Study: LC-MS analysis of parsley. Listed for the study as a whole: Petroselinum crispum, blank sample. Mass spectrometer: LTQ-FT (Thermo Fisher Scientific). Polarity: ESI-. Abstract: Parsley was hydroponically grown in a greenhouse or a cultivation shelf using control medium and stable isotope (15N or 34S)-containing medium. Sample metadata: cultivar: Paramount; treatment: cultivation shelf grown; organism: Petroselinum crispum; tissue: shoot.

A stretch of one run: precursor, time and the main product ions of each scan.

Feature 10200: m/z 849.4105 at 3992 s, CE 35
DOMINANT, >70%:
373.306 735.488 805.689
MAJOR, 30-70%:
815.119 523.677 826.960 605.637 519.467 447.424 689.588 541.358 697.206 549.152 406.369 831.528
MINOR, 10-30%:
531.293 813.517 669.402 617.397 763.078 593.462 493.479 769.681 748.058 709.002 655.280
TRACE, <10%:
344.100 812.681

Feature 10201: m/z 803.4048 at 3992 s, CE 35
DOMINANT, >70%:
785.544
TRACE, <10%:
609.346 756.985

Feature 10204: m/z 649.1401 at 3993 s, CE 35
DOMINANT, >70%:
605.233
TRACE, <10%:
379.316 584.311 607.369

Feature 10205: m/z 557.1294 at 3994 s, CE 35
DOMINANT, >70%:
514.192
TRACE, <10%:
512.522 539.462 521.869

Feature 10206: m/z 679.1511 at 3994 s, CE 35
DOMINANT, >70%:
635.250
TRACE, <10%:
593.048

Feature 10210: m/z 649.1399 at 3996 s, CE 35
DOMINANT, >70%:
605.292
TRACE, <10%:
602.409 612.967 484.278

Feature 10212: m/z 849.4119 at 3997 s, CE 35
DOMINANT, >70%:
831.728 763.680
MAJOR, 30-70%:
805.398 696.603 835.069 593.511 791.497 479.500
MINOR, 10-30%:
629.317 375.109 555.470 772.519 597.358 476.295 355.164 806.717 668.055 549.757 777.013 357.204 536.211 648.147 819.692 759.907 818.045

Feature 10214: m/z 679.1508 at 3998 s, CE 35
DOMINANT, >70%:
635.346
TRACE, <10%:
619.090 661.470 621.088

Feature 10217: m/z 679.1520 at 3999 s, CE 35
DOMINANT, >70%:
635.284

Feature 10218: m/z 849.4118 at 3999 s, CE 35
DOMINANT, >70%:
783.355 614.221 791.295 369.359 827.882
MAJOR, 30-70%:
813.329 789.322 663.773 517.311 806.253 780.073 824.405 832.353 633.455 787.096
MINOR, 10-30%:
456.036 657.589 784.676 670.325 702.420 685.204 707.531 612.952

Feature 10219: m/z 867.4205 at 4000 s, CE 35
DOMINANT, >70%:
822.663
MAJOR, 30-70%:
536.025 779.790 821.197 795.606
MINOR, 10-30%:
823.446 806.378 849.706 429.052 559.076 317.301 845.035 781.015 833.413 545.315 546.355 593.374 747.418 629.461 709.775 465.770 699.467 588.422 477.362 809.140 836.476
TRACE, <10%:
835.459 824.380

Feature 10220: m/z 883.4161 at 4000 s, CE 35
DOMINANT, >70%:
865.545 793.947
MAJOR, 30-70%:
839.287 862.126 851.133
MINOR, 10-30%:
812.983 588.049 864.714 475.496 837.337 835.088 832.309 803.267 797.378 819.204 721.444
TRACE, <10%:
604.998 646.234 278.228 801.333 307.039 703.337

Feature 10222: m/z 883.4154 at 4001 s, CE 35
DOMINANT, >70%:
711.086 857.937 865.604 847.041
MAJOR, 30-70%:
587.201 839.385 808.208 821.277 781.611 837.379 603.547 699.529 811.454 729.109 847.801 327.358 838.243 714.693 767.126 749.562 517.790 542.152 306.166 813.430
MINOR, 10-30%:
720.201 862.713 851.121 485.093

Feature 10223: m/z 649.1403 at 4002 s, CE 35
DOMINANT, >70%:
606.297
MAJOR, 30-70%:
631.848
MINOR, 10-30%:
604.569 423.434
TRACE, <10%:
546.128 605.285 311.354 395.704 564.242 454.488 614.610 549.354 612.286 294.886 269.237 487.411 590.328 632.695 559.762

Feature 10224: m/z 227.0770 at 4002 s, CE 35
DOMINANT, >70%:
181.084
MINOR, 10-30%:
209.138
TRACE, <10%:
207.107 183.091

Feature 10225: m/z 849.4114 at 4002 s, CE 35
DOMINANT, >70%:
456.221 616.690 832.668 750.133
MAJOR, 30-70%:
647.272 766.422 632.397 347.163 543.371 764.374 808.717 353.309 565.017 575.427 709.147
MINOR, 10-30%:
593.570 595.591 788.173 641.976 790.687 529.669 806.583 831.730 814.237 751.178

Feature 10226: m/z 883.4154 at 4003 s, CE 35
DOMINANT, >70%:
865.763 796.195 605.511 823.761
MAJOR, 30-70%:
840.197 819.853 811.932 482.161 656.492 329.164 705.282 821.892 866.856 816.246 495.053 721.573 543.360
MINOR, 10-30%:
732.548 821.048 608.187 729.461 829.873 751.535 846.273 824.828 854.868 627.236 826.301

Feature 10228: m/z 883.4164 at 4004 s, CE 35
DOMINANT, >70%:
865.402 839.440
MAJOR, 30-70%:
641.391 861.567 793.109 763.937 853.100 417.400 582.290
MINOR, 10-30%:
693.475 471.379 555.213 836.764 866.725 864.206 851.649 717.222 821.066 505.109 737.250 858.126 821.832 726.482 801.940 687.476
TRACE, <10%:
755.198 539.307

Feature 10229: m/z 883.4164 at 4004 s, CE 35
DOMINANT, >70%:
837.754 614.143 840.590
MAJOR, 30-70%:
707.255 852.656 752.321 804.807 864.982 866.383 796.469 794.369
MINOR, 10-30%:
553.400 705.552 630.208 310.142 819.285 772.687 730.089

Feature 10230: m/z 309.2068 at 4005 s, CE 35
DOMINANT, >70%:
291.277
MINOR, 10-30%:
171.148 239.154 183.078
TRACE, <10%:
229.149 251.302 265.118 273.329 247.293 221.271 211.215 263.137

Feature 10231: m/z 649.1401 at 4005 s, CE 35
DOMINANT, >70%:
606.283
MAJOR, 30-70%:
605.476
MINOR, 10-30%:
265.196 618.494 608.092 627.448 570.991 632.181
TRACE, <10%:
565.390 568.629 580.217 473.180 299.242 495.448 339.324 481.463 579.099 523.680 554.263 281.044 536.119 491.472 620.301 603.476 380.270 400.332 589.546 506.492

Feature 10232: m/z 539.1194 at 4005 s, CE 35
DOMINANT, >70%:
495.187
MAJOR, 30-70%:
263.222 433.325 493.479 443.425 518.324 519.203 277.116 507.202 349.159 177.948
MINOR, 10-30%:
425.244 311.184 453.125 391.310 521.430 189.209 413.137 392.786 455.251 201.049 401.492 363.347 282.899 520.306 208.802 415.281 489.471

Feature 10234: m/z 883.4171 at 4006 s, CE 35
DOMINANT, >70%:
731.673 840.278 560.326
MAJOR, 30-70%:
794.986 867.476 866.145 808.368 848.131
MINOR, 10-30%:
786.290 759.856 708.840 577.103 479.272 852.628 627.415 792.364 701.540

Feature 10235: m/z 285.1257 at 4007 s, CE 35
DOMINANT, >70%:
267.080
MINOR, 10-30%:
241.138 269.218
TRACE, <10%:
239.249 270.081 224.998 253.206

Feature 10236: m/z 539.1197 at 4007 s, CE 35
DOMINANT, >70%:
520.367
MAJOR, 30-70%:
521.323 369.090 495.209 493.196
MINOR, 10-30%:
471.177 419.390 449.078 508.710 479.586 344.330 494.402 171.073 435.183 343.266 375.312 431.006 329.182 358.063 421.737 411.395
TRACE, <10%:
497.215 464.860 372.652 507.477 278.140 323.310 311.365

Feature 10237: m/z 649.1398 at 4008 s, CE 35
DOMINANT, >70%:
606.365
MINOR, 10-30%:
632.161 467.500
TRACE, <10%:
487.365 426.385 556.577 434.464 596.399 447.261 412.490 564.183 604.059 617.355 577.546 523.380 613.588 325.383

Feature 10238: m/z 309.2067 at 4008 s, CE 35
DOMINANT, >70%:
291.295
MINOR, 10-30%:
171.024
TRACE, <10%:
183.139 273.208 251.279 157.072 229.129 264.986 211.219 237.261 249.118 263.112

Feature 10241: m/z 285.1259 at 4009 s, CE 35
DOMINANT, >70%:
267.048
MAJOR, 30-70%:
241.264
MINOR, 10-30%:
269.214 239.148
TRACE, <10%:
252.921 249.017 225.074 267.981 171.131 201.196

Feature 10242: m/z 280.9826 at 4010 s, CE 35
DOMINANT, >70%:
237.141 263.199 265.130
MAJOR, 30-70%:
235.000
MINOR, 10-30%:
219.082 238.006 223.131
TRACE, <10%:
208.902 148.919 136.929 170.828 193.205 181.070 253.221 179.068 207.104 267.063 251.127 236.196 197.223

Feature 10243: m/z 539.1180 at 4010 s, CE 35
DOMINANT, >70%:
492.823
MAJOR, 30-70%:
495.369 521.291
MINOR, 10-30%:
491.910 479.031 425.322 455.203 520.267 503.328 267.019 393.722 360.294 376.265 490.512 377.403 176.873
TRACE, <10%:
396.110 402.249 329.371 507.262 407.655 510.098 399.018 431.273 443.675 471.367

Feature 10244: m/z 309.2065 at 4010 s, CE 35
DOMINANT, >70%:
291.236
MINOR, 10-30%:
229.258 157.077 183.148
TRACE, <10%:
239.200 211.250 171.149 273.174 251.257 265.276 221.137

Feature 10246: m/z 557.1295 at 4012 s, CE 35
DOMINANT, >70%:
513.179
TRACE, <10%:
471.233

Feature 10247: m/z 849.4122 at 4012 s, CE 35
DOMINANT, >70%:
831.556
MAJOR, 30-70%:
762.863 806.441 777.197 648.133 803.423 706.545
MINOR, 10-30%:
732.108 756.434 764.986 830.346 759.070 761.331 537.556 655.877 789.518 284.985 610.998 647.500 747.507 828.752 832.669
TRACE, <10%:
786.381 775.198 392.333 642.334 815.614 671.166

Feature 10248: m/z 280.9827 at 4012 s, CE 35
DOMINANT, >70%:
263.034 235.042 265.116
MAJOR, 30-70%:
237.116
MINOR, 10-30%:
239.125 177.120 193.133 252.771 261.223 280.980
TRACE, <10%:
163.061 137.136 159.851 238.252 197.133 207.146 96.909 178.907 153.000 219.090 143.022 181.135 266.242 164.920 156.106 216.917 110.995

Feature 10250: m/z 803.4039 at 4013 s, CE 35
DOMINANT, >70%:
785.574
TRACE, <10%:
609.267 591.226 757.346

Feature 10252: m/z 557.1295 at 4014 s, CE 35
DOMINANT, >70%:
513.310
MINOR, 10-30%:
512.674
TRACE, <10%:
349.031

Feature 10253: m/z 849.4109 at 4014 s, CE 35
DOMINANT, >70%:
805.421 803.074
MAJOR, 30-70%:
414.192 806.677 707.118 764.981 839.971 715.295 680.535 593.351 763.097
MINOR, 10-30%:
828.394 831.495 724.789 570.532 785.279 312.993 755.941 700.857 673.395
TRACE, <10%:
786.149 293.045 720.221

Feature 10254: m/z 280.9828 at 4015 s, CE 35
DOMINANT, >70%:
237.106 263.116
MAJOR, 30-70%:
235.129 265.227
MINOR, 10-30%:
236.184
TRACE, <10%:
154.999 239.126 115.038 222.172 219.229 223.238 190.928 98.904 161.080 206.955 205.181 173.103 186.935

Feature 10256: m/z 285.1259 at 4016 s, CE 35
DOMINANT, >70%:
267.097
MAJOR, 30-70%:
241.271
MINOR, 10-30%:
223.094 252.976 269.170
TRACE, <10%:
268.116 225.207 201.159 242.187 177.033

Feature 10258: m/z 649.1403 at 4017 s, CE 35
DOMINANT, >70%:
605.308
TRACE, <10%:
631.406 415.282 397.353 416.319 615.955 505.447 398.183 602.584 320.987

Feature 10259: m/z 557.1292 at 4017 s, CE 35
DOMINANT, >70%:
513.111

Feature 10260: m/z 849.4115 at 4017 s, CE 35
DOMINANT, >70%:
538.295 804.298 831.232
MAJOR, 30-70%:
435.282 717.558 805.811 803.058 523.603 698.356
MINOR, 10-30%:
789.550 669.539 817.177 804.898 401.122 638.524 552.824 604.687 793.183 621.789 306.215

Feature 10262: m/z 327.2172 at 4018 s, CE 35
DOMINANT, >70%:
309.260
MAJOR, 30-70%:
291.297
MINOR, 10-30%:
197.079 209.094 185.164
TRACE, <10%:
171.143 227.160 201.064

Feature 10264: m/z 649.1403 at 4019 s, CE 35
DOMINANT, >70%:
605.209
TRACE, <10%:
617.947 629.944 416.248 631.363

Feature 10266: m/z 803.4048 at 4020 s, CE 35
DOMINANT, >70%:
785.542
TRACE, <10%:
784.940 591.411 757.531 759.316 397.331 609.126 781.306

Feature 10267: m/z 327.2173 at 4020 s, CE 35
DOMINANT, >70%:
309.321
MAJOR, 30-70%:
291.337
MINOR, 10-30%:
197.192 209.100
TRACE, <10%:
185.140 171.130 201.060 213.123 227.104

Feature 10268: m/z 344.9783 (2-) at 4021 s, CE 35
DOMINANT, >70%:
281.005
MINOR, 10-30%:
327.212
TRACE, <10%:
183.031

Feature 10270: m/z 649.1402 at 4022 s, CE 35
DOMINANT, >70%:
605.314
TRACE, <10%:
630.966 616.494 568.463 532.452

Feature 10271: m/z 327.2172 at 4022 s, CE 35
DOMINANT, >70%:
309.341
MAJOR, 30-70%:
291.164
MINOR, 10-30%:
197.034 171.142
TRACE, <10%:
185.183 201.095 209.220 213.148 283.188 227.219

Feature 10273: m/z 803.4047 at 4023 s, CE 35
DOMINANT, >70%:
785.506
TRACE, <10%:
784.611 609.235 758.161 719.166 591.416 397.026 775.884 657.821

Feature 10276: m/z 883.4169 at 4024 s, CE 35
DOMINANT, >70%:
839.077
MAJOR, 30-70%:
400.142 731.752 561.328 694.623
MINOR, 10-30%:
464.365 803.350 736.825 471.430 796.800 461.230 443.166 785.415 550.318 863.368 472.147 856.060 569.119
TRACE, <10%:
621.078 486.201 647.472 821.457 825.865 865.707 837.101
